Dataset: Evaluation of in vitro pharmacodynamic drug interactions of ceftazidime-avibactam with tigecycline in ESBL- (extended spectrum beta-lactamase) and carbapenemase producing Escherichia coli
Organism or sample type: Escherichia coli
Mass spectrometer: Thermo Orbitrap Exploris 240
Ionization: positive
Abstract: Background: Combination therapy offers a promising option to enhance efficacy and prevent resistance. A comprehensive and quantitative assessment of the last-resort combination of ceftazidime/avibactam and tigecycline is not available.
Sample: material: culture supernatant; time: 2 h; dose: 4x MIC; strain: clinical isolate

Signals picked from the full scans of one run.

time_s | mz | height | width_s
491 | 146.0810 | 8.8e5 | 7
491 | 207.0796 | 7.8e5 | 5
491 | 527.2817 | 6.9e5 | 6
491 | 322.1393 | 6.8e5 | 6
491 | 447.2446 | 6.6e5 | 5
491 | 582.2873 | 6.2e5 | 5
491 | 305.1129 | 6.2e5 | 5
491 | 434.1917 | 6.0e5 | 5
491 | 291.0972 | 8.5e5 | 3
491 | 410.2030 | 7.9e5 | 4
492 | 283.1261 | 1.8e6 | 4
493 | 162.9976 | 2.6e6 | 4
493 | 184.9795 | 1.6e6 | 5
493 | 299.9595 | 1.4e6 | 3
493 | 297.1894 | 1.0e6 | 3
493 | 233.0870 | 9.6e5 | 3
493 | 242.9381 | 8.8e5 | 3
493 | 279.1312 | 5.9e5 | 5
494 | 174.0136 | 5.2e6 | 5
494 | 263.0975 | 1.7e6 | 6
494 | 377.9756 | 5.9e5 | 4
495 | 614.8174 | 2.3e6 | 8
495 | 750.7918 | 1.5e6 | 7
495 | 64.0156 | 1.3e6 | 5
495 | 284.9097 | 1.1e6 | 10
495 | 312.0403 | 7.0e5 | 7
496 | 352.8972 | 6.9e6 | 9
496 | 556.8590 | 6.8e6 | 7
496 | 624.8462 | 5.6e6 | 7
496 | 702.8621 | 5.1e6 | 7
496 | 692.8334 | 4.2e6 | 7
496 | 160.0343 | 4.1e6 | 9
496 | 760.8206 | 3.4e6 | 7
496 | 770.8494 | 3.1e6 | 7
496 | 828.8079 | 1.9e6 | 7
496 | 176.0656 | 1.9e6 | 8
496 | 838.8366 | 1.9e6 | 7
496 | 682.8046 | 1.8e6 | 8
496 | 296.0089 | 1.6e6 | 7
496 | 818.7791 | 9.5e5 | 7
496 | 210.0500 | 7.0e5 | 9
496 | 134.0186 | 6.2e5 | 8
497 | 294.9385 | 4.0e6 | 7
497 | 162.0499 | 1.5e6 | 8
498 | 226.9439 | 6.4e5 | 7
499 | 616.8144 | 1.5e6 | 8
499 | 463.0646 | 9.6e5 | 6
499 | 531.0518 | 6.4e5 | 6
500 | 82.9447 | 7.1e6 | 7
500 | 478.8431 | 3.3e6 | 10
500 | 546.8303 | 2.7e6 | 9
500 | 327.0899 | 2.3e6 | 6
500 | 548.8272 | 2.0e6 | 9
500 | 395.0774 | 1.9e6 | 6
500 | 373.0954 | 8.2e5 | 5
500 | 742.7600 | 7.8e5 | 9
500 | 740.7631 | 7.6e5 | 9
501 | 410.8558 | 5.0e6 | 11
501 | 261.1442 | 3.3e6 | 6
501 | 305.1080 | 3.1e6 | 6
501 | 342.8684 | 2.4e6 | 7
501 | 344.8655 | 1.7e6 | 6
501 | 538.7985 | 1.6e6 | 6
501 | 536.8016 | 1.6e6 | 6
501 | 283.1261 | 1.4e6 | 7
501 | 604.7888 | 1.2e6 | 6
501 | 606.7858 | 1.1e6 | 6
501 | 664.7442 | 8.9e5 | 6
501 | 385.0486 | 8.9e5 | 5
501 | 672.7757 | 8.8e5 | 10
501 | 674.7728 | 8.1e5 | 10
501 | 662.7472 | 7.0e5 | 6
501 | 319.1712 | 6.9e5 | 4
501 | 472.8084 | 6.0e5 | 6
501 | 540.7955 | 5.9e5 | 5
502 | 400.8271 | 2.8e6 | 6
502 | 468.8144 | 1.8e6 | 6
502 | 470.8113 | 1.7e6 | 6
502 | 390.7983 | 1.7e6 | 6
502 | 460.7826 | 1.5e6 | 6
502 | 528.7699 | 1.3e6 | 5
502 | 458.7856 | 1.2e6 | 6
502 | 526.7729 | 1.2e6 | 6
502 | 596.7570 | 1.1e6 | 6
502 | 332.8396 | 1.1e6 | 6
502 | 445.2506 | 1.1e6 | 5
502 | 518.7411 | 1.1e6 | 6
502 | 334.8367 | 1.1e6 | 6
502 | 404.8211 | 9.0e5 | 7
502 | 423.2687 | 8.5e5 | 6
502 | 586.7283 | 8.3e5 | 6
502 | 594.7600 | 8.1e5 | 6
502 | 452.7510 | 7.5e5 | 6
502 | 479.2349 | 7.5e5 | 6
502 | 274.8810 | 6.9e5 | 6
502 | 457.2530 | 6.8e5 | 6
502 | 363.0667 | 6.7e5 | 6
502 | 516.7440 | 6.6e5 | 6
502 | 462.7796 | 6.6e5 | 6
502 | 520.7381 | 6.4e5 | 6
502 | 530.7666 | 6.3e5 | 6
503 | 206.8937 | 3.1e6 | 7
503 | 392.7953 | 2.0e6 | 6
503 | 208.8908 | 1.9e6 | 8
503 | 324.8078 | 1.1e6 | 7
503 | 450.7538 | 1.1e6 | 6
503 | 256.8206 | 9.8e5 | 8
503 | 394.7924 | 9.8e5 | 6
503 | 322.8108 | 9.5e5 | 7
503 | 382.7666 | 9.4e5 | 6
503 | 440.7251 | 9.0e5 | 6
503 | 442.7221 | 8.1e5 | 6
503 | 254.8235 | 7.7e5 | 7
503 | 508.7124 | 7.2e5 | 6
503 | 576.6995 | 6.6e5 | 6
503 | 448.7568 | 6.5e5 | 6
503 | 384.7636 | 6.0e5 | 6
503 | 498.6835 | 5.8e5 | 6
503 | 70.0650 | 3.8e6 | 4
503 | 314.7791 | 1.3e6 | 6
503 | 432.6933 | 1.1e6 | 6
503 | 196.8649 | 1.1e6 | 7
503 | 198.8620 | 8.9e5 | 6
503 | 312.7820 | 7.6e5 | 7
503 | 326.8049 | 6.8e5 | 6
503 | 490.6518 | 6.6e5 | 6
503 | 500.6806 | 5.9e5 | 6
504 | 430.6963 | 1.1e6 | 6
504 | 316.7761 | 9.2e5 | 6
504 | 434.6905 | 5.9e5 | 6
505 | 122.0810 | 5.8e6 | 11
505 | 86.0963 | 4.4e6 | 10
505 | 230.1497 | 3.6e6 | 12
507 | 164.9203 | 1.4e6 | 13
507 | 242.1497 | 8.3e5 | 12
508 | 247.1082 | 7.3e5 | 5
509 | 86.0963 | 5.9e6 | 4
509 | 263.0976 | 2.9e6 | 8
509 | 313.1244 | 1.6e6 | 6
509 | 435.2711 | 8.1e5 | 10
509 | 381.1118 | 6.3e5 | 6
509 | 352.1535 | 6.2e5 | 6
509 | 319.1713 | 6.1e5 | 6
510 | 297.1894 | 9.0e5 | 8
510 | 261.0456 | 8.8e5 | 5
510 | 291.0925 | 8.7e5 | 6
510 | 331.0849 | 8.6e5 | 6
511 | 320.1189 | 1.0e6 | 10
511 | 401.1768 | 7.9e5 | 6
511 | 142.9384 | 7.3e5 | 15
512 | 379.1949 | 2.0e6 | 6
512 | 219.0714 | 9.7e5 | 6
513 | 276.1551 | 3.6e6 | 6
513 | 298.1370 | 3.1e6 | 8
513 | 173.1283 | 9.7e5 | 8
514 | 150.0581 | 4.4e6 | 6
514 | 305.1081 | 1.3e6 | 6
514 | 400.2076 | 1.0e6 | 6
514 | 351.1660 | 8.6e5 | 7
515 | 403.1756 | 1.1e6 | 8
515 | 194.1021 | 8.6e5 | 7
515 | 232.1735 | 5.9e5 | 33
516 | 289.0904 | 1.2e6 | 11
516 | 221.0031 | 1.0e6 | 8
516 | 386.1920 | 8.3e5 | 8
517 | 72.0806 | 6.1e6 | 9
517 | 201.1232 | 1.5e6 | 11
517 | 458.3333 | 1.0e6 | 8
517 | 241.1157 | 8.7e5 | 6
517 | 228.1705 | 8.0e5 | 31
517 | 317.1816 | 7.9e5 | 6
517 | 436.1800 | 6.8e5 | 7
517 | 457.2400 | 5.9e5 | 7
518 | 317.1105 | 1.7e6 | 6
520 | 166.0861 | 6.6e6 | 35
520 | 188.1109 | 6.4e6 | 6
521 | 132.0653 | 3.1e6 | 4
521 | 277.1178 | 6.4e5 | 6
523 | 401.2867 | 4.7e6 | 12
523 | 150.0581 | 4.5e6 | 9
523 | 269.1679 | 1.4e6 | 9
523 | 269.1506 | 1.1e6 | 12
524 | 459.2556 | 1.1e6 | 15
524 | 445.2289 | 8.1e5 | 18
524 | 110.0703 | 7.3e5 | 12
524 | 521.2324 | 6.3e5 | 7
524 | 559.2955 | 6.2e5 | 7
525 | 237.0901 | 6.2e6 | 9
525 | 90.0548 | 2.7e6 | 15
526 | 223.1551 | 6.0e5 | 16
527 | 270.1577 | 2.5e6 | 11
527 | 364.1612 | 2.1e6 | 9
527 | 269.1529 | 1.5e6 | 7
527 | 269.1701 | 1.4e6 | 16
528 | 72.0806 | 6.4e6 | 11
528 | 332.1813 | 2.1e6 | 6
528 | 276.1372 | 1.4e6 | 11
528 | 391.2371 | 6.5e5 | 11
528 | 120.0806 | 1.6e6 | 34
528 | 354.1631 | 1.2e6 | 6
528 | 346.1969 | 9.4e5 | 7
528 | 216.1341 | 8.8e5 | 8
528 | 241.1156 | 6.7e5 | 6
528 | 100.0756 | 6.1e5 | 36
529 | 260.1603 | 3.1e6 | 7
529 | 366.1630 | 2.7e6 | 5
529 | 268.1267 | 1.4e6 | 6
529 | 282.1421 | 1.1e6 | 6
529 | 226.1548 | 9.8e5 | 45
529 | 424.2074 | 7.9e5 | 6
529 | 409.1713 | 6.6e5 | 8
530 | 86.0599 | 1.0e6 | 8
530 | 133.1051 | 9.3e5 | 34
530 | 145.0970 | 8.1e5 | 8
531 | 150.0582 | 4.5e6 | 6
531 | 269.1106 | 1.9e6 | 6
532 | 197.0895 | 2.2e6 | 6
532 | 415.1619 | 2.1e6 | 12
532 | 285.1667 | 1.2e6 | 7
532 | 289.1867 | 1.0e6 | 10
532 | 431.2496 | 9.6e5 | 8
533 | 414.1980 | 5.7e6 | 7
533 | 275.2074 | 4.3e6 | 37
533 | 393.1800 | 3.4e6 | 10
533 | 370.2081 | 1.7e6 | 13
533 | 192.0865 | 1.6e6 | 9
533 | 339.1660 | 1.5e6 | 21
533 | 182.0810 | 1.2e6 | 31
533 | 304.2995 | 8.1e5 | 150
533 | 245.1375 | 7.4e5 | 7
533 | 233.1494 | 7.3e5 | 30
533 | 558.2872 | 7.2e5 | 11
533 | 541.3448 | 6.8e5 | 10
534 | 70.0650 | 6.3e6 | 14
534 | 253.1181 | 5.6e6 | 7
534 | 227.1000 | 4.5e6 | 7
534 | 159.1126 | 2.0e6 | 7
534 | 281.1129 | 1.0e6 | 10
534 | 133.0316 | 9.5e5 | 35
534 | 410.1918 | 8.3e5 | 7
534 | 370.1579 | 6.5e5 | 16
535 | 150.0581 | 3.8e6 | 6
535 | 317.1816 | 9.5e5 | 9
535 | 272.1602 | 8.5e5 | 9
535 | 74.0598 | 7.2e5 | 4
536 | 511.2367 | 1.4e6 | 6
536 | 426.2455 | 6.8e5 | 17
537 | 559.3805 | 2.9e6 | 10
537 | 148.0602 | 8.7e5 | 6
537 | 465.2067 | 7.7e5 | 12
537 | 94.0619 | 7.7e5 | 10
538 | 251.1407 | 4.0e6 | 12
538 | 488.2862 | 3.4e6 | 15
538 | 332.1812 | 2.3e6 | 6
538 | 354.1630 | 1.2e6 | 5
538 | 305.1081 | 7.3e5 | 11
539 | 122.0761 | 3.4e6 | 10
539 | 176.0915 | 1.5e6 | 5
539 | 104.0680 | 9.8e5 | 7
539 | 250.1443 | 8.7e5 | 13
540 | 122.0996 | 5.2e6 | 10
540 | 228.4185 | 1.1e6 | 10
540 | 261.0900 | 1.1e6 | 9
540 | 360.2617 | 7.7e5 | 13
540 | 381.2468 | 7.0e6 | 9
540 | 123.0779 | 6.3e6 | 12
540 | 519.2289 | 1.8e6 | 4
540 | 348.1761 | 1.7e6 | 12
540 | 541.2106 | 7.8e5 | 4
540 | 216.1421 | 7.5e5 | 36
541 | 70.0650 | 3.6e6 | 6
541 | 443.2242 | 2.0e6 | 11
541 | 424.2074 | 1.6e6 | 6
541 | 87.0439 | 1.4e6 | 9
541 | 393.2492 | 1.3e6 | 10
541 | 69.0333 | 7.7e5 | 7
541 | 262.1410 | 7.0e5 | 11
541 | 603.2547 | 6.9e5 | 7
541 | 477.2548 | 6.9e5 | 11
541 | 105.0676 | 6.7e5 | 10
542 | 521.2809 | 5.0e6 | 5
542 | 543.2628 | 1.8e6 | 5
542 | 284.1293 | 1.6e6 | 11
542 | 291.0972 | 8.1e5 | 10
542 | 86.0948 | 7.2e5 | 7
542 | 717.5216 | 6.6e5 | 9
543 | 489.2547 | 4.4e6 | 6
543 | 334.1394 | 2.2e6 | 7
543 | 575.3028 | 2.1e6 | 6
543 | 144.0629 | 8.4e5 | 11
543 | 299.1000 | 7.2e5 | 10
543 | 622.3280 | 6.4e5 | 12
543 | 225.1265 | 5.9e5 | 13
543 | 103.1228 | 5.8e5 | 41
544 | 337.1479 | 2.6e6 | 7
544 | 386.1918 | 2.5e6 | 6
544 | 384.1740 | 1.8e6 | 23
544 | 122.0884 | 1.7e6 | 11
544 | 373.2805 | 1.6e6 | 19
544 | 254.1214 | 7.5e5 | 5
544 | 164.0292 | 7.5e5 | 9
544 | 539.2816 | 7.0e5 | 12
545 | 442.2291 | 9.7e5 | 7
545 | 193.1314 | 8.6e5 | 6
545 | 502.2502 | 7.7e5 | 6
545 | 342.2018 | 6.5e5 | 11
545 | 673.4229 | 6.4e5 | 13
546 | 244.1289 | 2.5e6 | 6
546 | 421.2553 | 1.5e6 | 8
546 | 228.4162 | 1.4e6 | 13
546 | 336.1913 | 1.3e6 | 14
546 | 556.2715 | 1.0e6 | 10
546 | 596.3026 | 1.0e6 | 13
546 | 83.0603 | 6.5e5 | 7
546 | 410.2029 | 6.3e5 | 9
547 | 362.1918 | 6.6e6 | 19
547 | 308.1237 | 2.5e6 | 7
547 | 531.2766 | 1.7e6 | 6
547 | 473.2348 | 1.6e6 | 8
547 | 505.2320 | 1.3e6 | 18
547 | 124.0787 | 1.2e6 | 9
547 | 184.0714 | 1.1e6 | 6
547 | 712.3608 | 8.5e5 | 7
547 | 176.1027 | 8.3e5 | 15
547 | 578.3027 | 7.4e5 | 4
547 | 70.0638 | 7.3e5 | 11
547 | 199.1075 | 6.7e5 | 7
547 | 381.1740 | 6.3e5 | 14
547 | 447.2446 | 5.8e5 | 14
548 | 414.1979 | 2.6e6 | 7
548 | 283.1397 | 1.7e6 | 9
548 | 460.3124 | 1.0e6 | 26
548 | 84.0442 | 9.1e5 | 10
548 | 218.1150 | 8.4e5 | 6
549 | 301.1502 | 2.4e6 | 11
549 | 359.1921 | 1.4e6 | 13
549 | 374.2141 | 6.2e5 | 6
549 | 189.0869 | 5.9e5 | 16
550 | 122.0851 | 3.4e6 | 15
550 | 424.2075 | 2.1e6 | 6
550 | 332.3308 | 1.5e6 | 150
550 | 122.0998 | 1.4e6 | 5
550 | 409.1713 | 9.8e5 | 5
550 | 201.1231 | 6.7e5 | 18
551 | 120.0679 | 9.4e5 | 6
551 | 738.3764 | 6.7e5 | 8
552 | 134.0810 | 2.2e6 | 10
552 | 217.1291 | 1.9e6 | 12
552 | 332.1812 | 1.8e6 | 6
552 | 306.1657 | 1.1e6 | 8
552 | 283.1276 | 4.7e6 | 10
552 | 72.0806 | 4.5e6 | 24
552 | 521.2811 | 3.9e6 | 5
552 | 368.2289 | 2.4e6 | 10
552 | 148.0603 | 1.1e6 | 5
552 | 543.2632 | 7.2e5 | 5
552 | 262.1415 | 6.9e5 | 5
552 | 148.0774 | 6.7e5 | 27
553 | 86.0599 | 1.3e6 | 18
553 | 287.1032 | 1.1e6 | 17
553 | 428.2135 | 6.6e5 | 10
553 | 159.0762 | 6.0e5 | 10
553 | 626.3052 | 5.9e5 | 6
554 | 475.2394 | 3.5e6 | 12
554 | 322.1428 | 2.9e6 | 14
554 | 345.1766 | 2.2e6 | 15
554 | 237.0902 | 1.1e6 | 8
554 | 367.1586 | 7.1e5 | 17
555 | 357.1766 | 4.2e6 | 13
555 | 589.3660 | 2.6e6 | 10
555 | 284.1319 | 6.5e5 | 9
556 | 150.0581 | 4.3e6 | 9
556 | 318.1656 | 2.0e6 | 15
556 | 334.1395 | 2.0e6 | 8
556 | 349.1504 | 1.6e6 | 7
556 | 271.1511 | 7.2e5 | 8
556 | 474.2552 | 6.2e5 | 13
556 | 320.1813 | 5.9e5 | 14
557 | 239.1025 | 2.7e6 | 7
558 | 502.3341 | 5.7e6 | 9
558 | 403.1755 | 2.8e6 | 7
558 | 455.2245 | 9.7e5 | 9
558 | 398.2395 | 7.8e5 | 17
558 | 232.1735 | 6.2e5 | 106
559 | 287.1170 | 6.6e5 | 11
560 | 386.1919 | 2.6e6 | 9
560 | 383.2034 | 1.1e6 | 10
561 | 388.1510 | 2.9e6 | 14
561 | 146.0810 | 1.2e6 | 24
561 | 122.0629 | 6.0e5 | 7
562 | 444.3175 | 1.6e6 | 11
562 | 269.1102 | 6.6e5 | 7
563 | 182.0922 | 4.7e6 | 8
563 | 150.0581 | 4.3e6 | 7
563 | 487.2507 | 1.1e6 | 12
563 | 724.3727 | 9.1e5 | 9
563 | 173.0948 | 5.8e5 | 4
564 | 199.1075 | 1.6e6 | 10
564 | 581.2955 | 7.7e5 | 8
564 | 249.0980 | 1.5e6 | 9
